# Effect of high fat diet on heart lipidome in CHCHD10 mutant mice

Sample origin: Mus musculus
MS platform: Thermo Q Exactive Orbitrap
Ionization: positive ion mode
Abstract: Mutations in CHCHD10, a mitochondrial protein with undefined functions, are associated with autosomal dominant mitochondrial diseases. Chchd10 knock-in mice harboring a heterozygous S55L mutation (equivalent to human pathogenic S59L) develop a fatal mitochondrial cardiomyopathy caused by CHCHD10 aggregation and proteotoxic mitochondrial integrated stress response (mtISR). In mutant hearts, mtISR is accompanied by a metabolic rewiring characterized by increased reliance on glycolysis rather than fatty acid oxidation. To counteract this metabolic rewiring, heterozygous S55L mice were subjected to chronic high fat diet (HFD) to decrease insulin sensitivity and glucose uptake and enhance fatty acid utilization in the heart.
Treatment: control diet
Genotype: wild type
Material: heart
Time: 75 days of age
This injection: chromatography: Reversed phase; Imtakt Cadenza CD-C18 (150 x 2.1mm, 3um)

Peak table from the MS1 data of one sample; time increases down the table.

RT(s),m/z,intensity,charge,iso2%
308,572.2966,6.7e5,1,-
308,288.2524,2.3e5,-,-
309,446.3251,4.9e5,-,-
309,655.3150,2.7e5,-,-
310,337.2725,6.6e5,-,-
310,531.2688,2.8e5,-,-
310,536.1642,2.1e5,-,-
311,509.2861,1.1e6,-,-
311,491.2753,8.7e5,-,-
311,332.3300,6.8e5,-,-
311,1157.6515,4.8e5,-,-
311,340.3198,4.0e5,-,-
313,1135.6680,3.3e6,1,23
313,1133.6484,1.3e6,1,-
313,473.2651,2.9e5,-,-
314,1091.6042,3.7e6,1,-
314,1073.5573,2.3e6,1,24
314,1115.6035,1.9e6,1,-
315,596.3326,4.4e6,1,-
315,564.2478,3.4e6,1,-
315,1109.6494,1.1e6,1,-
315,1037.6537,8.8e5,1,-
315,1113.5850,5.7e5,-,-
315,1095.5383,5.2e5,-,-
315,1107.5768,4.9e5,-,-
315,527.3327,3.2e5,-,-
316,1061.6518,5.1e5,-,-
316,668.4921,4.6e5,-,-
316,1089.5258,4.6e5,-,-
316,675.4058,3.6e5,-,-
317,651.2981,2.9e5,-,-
318,388.3411,6.2e5,-,-
320,424.3408,2.5e6,1,-
320,516.3047,2.1e6,1,-
320,496.3283,1.2e6,-,-
320,532.2790,1.0e6,1,-
320,624.4656,3.8e5,-,-
320,627.2977,3.2e5,-,-
321,570.2555,1.5e6,1,-
321,1039.6687,1.3e6,1,-
